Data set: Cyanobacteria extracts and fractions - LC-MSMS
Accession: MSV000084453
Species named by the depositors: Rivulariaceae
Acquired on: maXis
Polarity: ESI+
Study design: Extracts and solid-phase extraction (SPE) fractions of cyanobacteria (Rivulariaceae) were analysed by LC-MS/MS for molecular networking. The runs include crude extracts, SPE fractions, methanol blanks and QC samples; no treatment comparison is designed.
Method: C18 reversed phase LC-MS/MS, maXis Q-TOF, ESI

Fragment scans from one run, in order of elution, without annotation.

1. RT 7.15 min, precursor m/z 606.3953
606.3954 ... 100.0% | 133.0617 ... 1.0% | 529.3480 ... 0.9% | 144.0538 ... 0.7% | 177.0924 ... 0.6% | 166.0689 ... 0.6%

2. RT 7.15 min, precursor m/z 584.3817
584.3817 ... 100.0% | 133.0617 ... 0.8% | 177.0919 ... 0.7%

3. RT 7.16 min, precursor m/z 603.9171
133.0617 ... 100.0% | 144.0553 ... 58.1% | 89.0300 ... 49.9% | 177.0924 ... 47.5% | 166.0689 ... 46.9% | 569.2879 ... 37.6% | 377.2082 ... 25.4% | 571.2776 ... 22.8% | 551.2651 ... 21.8% | 211.1512 ... 19.8% | 499.2089 ... 18.0% | 221.1232 ... 16.3% | 535.2581 ... 15.8% | 421.2324 ... 14.4%

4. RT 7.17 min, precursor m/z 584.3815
584.3815 ... 100.0% | 133.0620 ... 0.9% | 144.0544 ... 0.8% | 177.0925 ... 0.7% | 581.3737 ... 0.6% | 89.0305 ... 0.5%

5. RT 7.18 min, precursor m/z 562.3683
562.3679 ... 100.0% | 559.1305 ... 5.7% | 560.1310 ... 4.5% | 533.2538 ... 1.5% | 133.0617 ... 0.9% | 177.0921 ... 0.5% | 89.0303 ... 0.5%

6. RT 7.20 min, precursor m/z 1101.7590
1101.7577 ... 100.0% | 535.2689 ... 35.4% | 565.2798 ... 19.9% | 536.2711 ... 15.2% | 563.2626 ... 11.2% | 566.2806 ... 8.8% | 564.2704 ... 7.0% | 537.2744 ... 3.2% | 567.2870 ... 2.4% | 571.2314 ... 2.1% | 569.2158 ... 1.4% | 685.5214 ... 1.3% | 572.2320 ... 1.0% | 533.2550 ... 0.8% | 579.2368 ... 0.8% | 557.2541 ... 0.7%

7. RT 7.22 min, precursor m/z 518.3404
518.3401 ... 100.0% | 133.0616 ... 1.8% | 89.0307 ... 1.1% | 515.3318 ... 1.0% | 177.0922 ... 0.9% | 515.8336 ... 0.6%

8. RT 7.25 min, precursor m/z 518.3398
518.3398 ... 100.0% | 133.0618 ... 1.2% | 89.0305 ... 1.0% | 177.0922 ... 0.9% | 515.3277 ... 0.8% | 515.3676 ... 0.7% | 144.0544 ... 0.5%

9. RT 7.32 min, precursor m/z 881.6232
881.6230 ... 100.0%

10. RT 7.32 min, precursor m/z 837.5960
837.5960 ... 100.0%

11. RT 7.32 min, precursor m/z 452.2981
452.2979 ... 100.0% | 449.2896 ... 7.9% | 449.7923 ... 2.9% | 177.0918 ... 2.0% | 450.3203 ... 1.5% | 89.0298 ... 1.4% | 437.2294 ... 1.0% | 391.2813 ... 0.9% | 221.1170 ... 0.8% | 191.1539 ... 0.8% | 437.3303 ... 0.8% | 269.1477 ... 0.7% | 382.2932 ... 0.7% | 432.3362 ... 0.6% | 450.7892 ... 0.6% | 339.2241 ... 0.6% | 333.1746 ... 0.6% | 357.2398 ... 0.6% | 207.0909 ... 0.6% | 405.2923 ... 0.6%

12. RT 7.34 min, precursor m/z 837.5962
837.5964 ... 100.0%

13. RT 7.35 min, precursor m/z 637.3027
551.2629 ... 100.0% | 637.3018 ... 64.7% | 552.2675 ... 43.9% | 595.2561 ... 12.4% | 531.2377 ... 11.7% | 619.2903 ... 11.1% | 635.2491 ... 9.2% | 548.2399 ... 8.3% | 559.2322 ... 7.8% | 553.2719 ... 7.7% | 500.2170 ... 7.1% | 550.2577 ... 6.7% | 579.2589 ... 6.5% | 532.2393 ... 5.6% | 596.2558 ... 5.1% | 620.2940 ... 5.0% | 549.2430 ... 4.6% | 517.2218 ... 4.3% | 533.2488 ... 3.9% | 621.2795 ... 3.2% | 635.4187 ... 3.0% | 560.2383 ... 2.9% | 477.2201 ... 2.8% | 580.2617 ... 2.8% | 577.2433 ... 2.7% | 499.2079 ... 2.6% | 501.2214 ... 2.3% | 515.2416 ... 2.3% | 536.2687 ... 2.1% | 522.2227 ... 2.1%

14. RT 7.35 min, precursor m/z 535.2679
535.2681 ... 100.0% | 532.3559 ... 14.3% | 507.2726 ... 10.5% | 532.8568 ... 9.9% | 435.2491 ... 5.4% | 447.2130 ... 5.0% | 508.2760 ... 4.2% | 533.3580 ... 4.2% | 533.2512 ... 3.2% | 506.2276 ... 2.7% | 434.2429 ... 2.1% | 448.2156 ... 1.8% | 436.2504 ... 1.5% | 433.1962 ... 1.3% | 461.2263 ... 1.1% | 463.2752 ... 0.8% | 509.2804 ... 0.8% | 517.2562 ... 0.7% | 462.2306 ... 0.6% | 434.1927 ... 0.5%

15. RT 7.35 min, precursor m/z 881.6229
881.6233 ... 100.0% | 794.5760 ... 1.3% | 879.6148 ... 1.2%

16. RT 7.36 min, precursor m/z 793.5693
793.5690 ... 100.0%

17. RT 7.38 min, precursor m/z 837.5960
837.5958 ... 100.0% | 835.5795 ... 2.4% | 749.5403 ... 0.8%

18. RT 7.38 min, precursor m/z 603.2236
544.2083 ... 100.0% | 545.2109 ... 38.4% | 542.1923 ... 33.4% | 543.1998 ... 10.6% | 546.2141 ... 8.3% | 531.2028 ... 5.3% | 529.1887 ... 3.3% | 527.2061 ... 2.8% | 499.2155 ... 2.5% | 603.2208 ... 2.4% | 515.1677 ... 2.1%

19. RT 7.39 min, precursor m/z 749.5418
749.5414 ... 100.0% | 715.4708 ... 1.0% | 715.9738 ... 1.0% | 716.4774 ... 0.6%

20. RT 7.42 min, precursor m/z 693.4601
693.4590 ... 100.0% | 592.1525 ... 10.6% | 680.2057 ... 3.5% | 620.1414 ... 1.2% | 691.4832 ... 0.9% | 593.1588 ... 0.7% | 257.2337 ... 0.6%

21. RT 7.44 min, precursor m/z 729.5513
729.5515 ... 100.0% | 693.4604 ... 0.8% | 693.9625 ... 0.6%

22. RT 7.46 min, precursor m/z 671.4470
671.4469 ... 100.0% | 537.2250 ... 8.7% | 641.2752 ... 3.6% | 538.2289 ... 3.1% | 668.3145 ... 3.0% | 555.2349 ... 2.2% | 669.3213 ... 1.7% | 566.2480 ... 1.4% | 89.0300 ... 0.9% | 199.1889 ... 0.9% | 669.4881 ... 0.8% | 581.2756 ... 0.8% | 642.2762 ... 0.7% | 669.2073 ... 0.7% | 567.2505 ... 0.7% | 143.1180 ... 0.6% | 584.2080 ... 0.6% | 582.2844 ... 0.6% | 669.4331 ... 0.6% | 565.2388 ... 0.6% | 668.4304 ... 0.5%

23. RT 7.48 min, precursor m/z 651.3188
649.4333 ... 100.0% | 651.3188 ... 83.3% | 550.2557 ... 64.6% | 551.2596 ... 26.4% | 565.2802 ... 24.5% | 531.2372 ... 23.4% | 619.2903 ... 18.9% | 559.2319 ... 16.5% | 566.2821 ... 12.1% | 532.2403 ... 10.6% | 620.2924 ... 9.9% | 549.2468 ... 9.3% | 591.2609 ... 7.3% | 649.2993 ... 7.0% | 547.2321 ... 6.5% | 560.2382 ... 6.3% | 552.2646 ... 5.4% | 609.2715 ... 3.4% | 533.2505 ... 3.4% | 515.2401 ... 3.2% | 607.2529 ... 2.7% | 567.2845 ... 2.6% | 548.2362 ... 2.6% | 515.3058 ... 2.4% | 608.2596 ... 2.4% | 621.2953 ... 2.4% | 476.2128 ... 2.3% | 592.2609 ... 2.2% | 477.2256 ... 2.1%

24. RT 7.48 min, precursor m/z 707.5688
143.1198 ... 100.0% | 137.0720 ... 33.1% | 111.0901 ... 29.3% | 705.5101 ... 23.1% | 111.0531 ... 19.6% | 671.9479 ... 19.0% | 85.0358 ... 16.8% | 131.0608 ... 10.7% | 163.0901 ... 10.4% | 672.4502 ... 9.8% | 671.4514 ... 8.8% | 144.1223 ... 8.4% | 195.1199 ... 7.2% | 273.1685 ... 6.9% | 123.0566 ... 6.6% | 69.0375 ... 6.5% | 157.0791 ... 6.2% | 221.1366 ... 6.2% | 169.0986 ... 6.0% | 155.0838 ... 5.5% | 103.0469 ... 5.4% | 221.1720 ... 5.4% | 704.4983 ... 5.3% | 515.3080 ... 5.2% | 451.3528 ... 4.8% | 101.0317 ... 4.7% | 453.2009 ... 4.5% | 247.1891 ... 4.2% | 195.1542 ... 4.0% | 169.1322 ... 4.0% | 159.0953 ... 3.9% | 227.1826 ... 3.9% | 149.0709 ... 3.8% | 109.0387 ... 3.8% | 189.1093 ... 3.8% | 79.0243 ... 3.7%

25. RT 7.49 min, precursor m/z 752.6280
143.1197 ... 100.0% | 749.5411 ... 43.0% | 137.0725 ... 29.1% | 111.0902 ... 26.8% | 221.1369 ... 17.6% | 195.1179 ... 17.0% | 111.0546 ... 15.3% | 750.5361 ... 15.1% | 227.1857 ... 14.2% | 253.1988 ... 14.0% | 163.0900 ... 14.0% | 451.3488 ... 13.4% | 85.0347 ... 12.4% | 131.0613 ... 12.3% | 273.1715 ... 10.9% | 483.3817 ... 10.8% | 144.1235 ... 10.6% | 138.0760 ... 10.5% | 247.1554 ... 8.7% | 305.2329 ... 7.7% | 341.2741 ... 7.7% | 127.0513 ... 7.6% | 169.0993 ... 7.4% | 749.4647 ... 7.4% | 279.2195 ... 7.3% | 715.4829 ... 6.7% | 169.1378 ... 6.5% | 145.0779 ... 6.4% | 196.1197 ... 6.3% | 157.0791 ... 6.0% | 749.2365 ... 5.9% | 159.0944 ... 5.6% | 515.3728 ... 5.6% | 269.1731 ... 5.5% | 750.2391 ... 5.2% | 189.1071 ... 5.0%

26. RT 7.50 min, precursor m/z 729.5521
729.5518 ... 100.0% | 727.4739 ... 1.0% | 693.4605 ... 0.7% | 693.9613 ... 0.7%

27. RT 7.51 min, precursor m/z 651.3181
649.4332 ... 100.0% | 651.3175 ... 59.6% | 591.2607 ... 38.7% | 649.2690 ... 29.1% | 531.2356 ... 22.5% | 559.2339 ... 22.1% | 550.2544 ... 20.4% | 592.2611 ... 14.7% | 515.3656 ... 14.6% | 549.2454 ... 14.4% | 560.2374 ... 13.8% | 558.2238 ... 12.3% | 532.2410 ... 10.2% | 551.2610 ... 8.7% | 530.2277 ... 7.2% | 547.2290 ... 6.7% | 609.2711 ... 6.5% | 565.2766 ... 5.8% | 619.2937 ... 5.5% | 561.2412 ... 5.4% | 501.2207 ... 5.1% | 608.2638 ... 4.4% | 471.2146 ... 4.3% | 593.2615 ... 4.3% | 515.2383 ... 4.0% | 620.2986 ... 4.0% | 606.2465 ... 3.9% | 648.2924 ... 3.9% | 502.2257 ... 3.5% | 521.2530 ... 3.5% | 485.2269 ... 3.2% | 472.2198 ... 3.2% | 546.2282 ... 3.1% | 610.2780 ... 3.0% | 473.2289 ... 2.9% | 486.2275 ... 2.8%

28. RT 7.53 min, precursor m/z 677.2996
675.2377 ... 100.0% | 677.2977 ... 50.5% | 674.2432 ... 35.9% | 544.2077 ... 19.4% | 548.2030 ... 8.4% | 545.2106 ... 7.9% | 537.2479 ... 4.4% | 534.2616 ... 4.3% | 509.2499 ... 4.0% | 549.2009 ... 3.8% | 535.2661 ... 3.5% | 621.2334 ... 3.2% | 536.2678 ... 3.0% | 508.2430 ... 2.6% | 546.2221 ... 2.6% | 538.2523 ... 2.5% | 592.1452 ... 2.4% | 617.2765 ... 2.2% | 510.2597 ... 2.2% | 647.2413 ... 2.1% | 675.4653 ... 2.0% | 675.4938 ... 2.0%

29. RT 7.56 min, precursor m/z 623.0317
623.0318 ... 100.0% | 540.0035 ... 79.8% | 477.9861 ... 29.1% | 558.0145 ... 23.1% | 393.9634 ... 15.9% | 455.9826 ... 14.8% | 475.9901 ... 14.8% | 415.9659 ... 8.9% | 541.0038 ... 8.2% | 331.9458 ... 8.1% | 413.9718 ... 7.4% | 351.9500 ... 6.8% | 289.9306 ... 5.0% | 457.9788 ... 4.0% | 545.2504 ... 3.9% | 605.2735 ... 3.6% | 353.9457 ... 3.5%

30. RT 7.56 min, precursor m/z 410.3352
105.0416 ... 100.0% | 122.0720 ... 18.5% | 144.0576 ... 16.5% | 135.0917 ... 12.8% | 93.0414 ... 12.3% | 95.0582 ... 11.1% | 106.0477 ... 10.1% | 120.0560 ... 7.1% | 148.0537 ... 6.9% | 156.0591 ... 6.2% | 232.1539 ... 6.0% | 114.0665 ... 5.5% | 218.1337 ... 5.0% | 121.0773 ... 4.6% | 204.1195 ... 4.5% | 81.0412 ... 3.8% | 219.1575 ... 3.6% | 205.1764 ... 3.5% | 392.2578 ... 3.5% | 187.1282 ... 3.4% | 135.0562 ... 3.3% | 175.1239 ... 3.3% | 104.0282 ... 3.2% | 272.2312 ... 3.0% | 190.1031 ... 3.0% | 86.0291 ... 3.0% | 103.0266 ... 3.0% | 109.0740 ... 3.0%
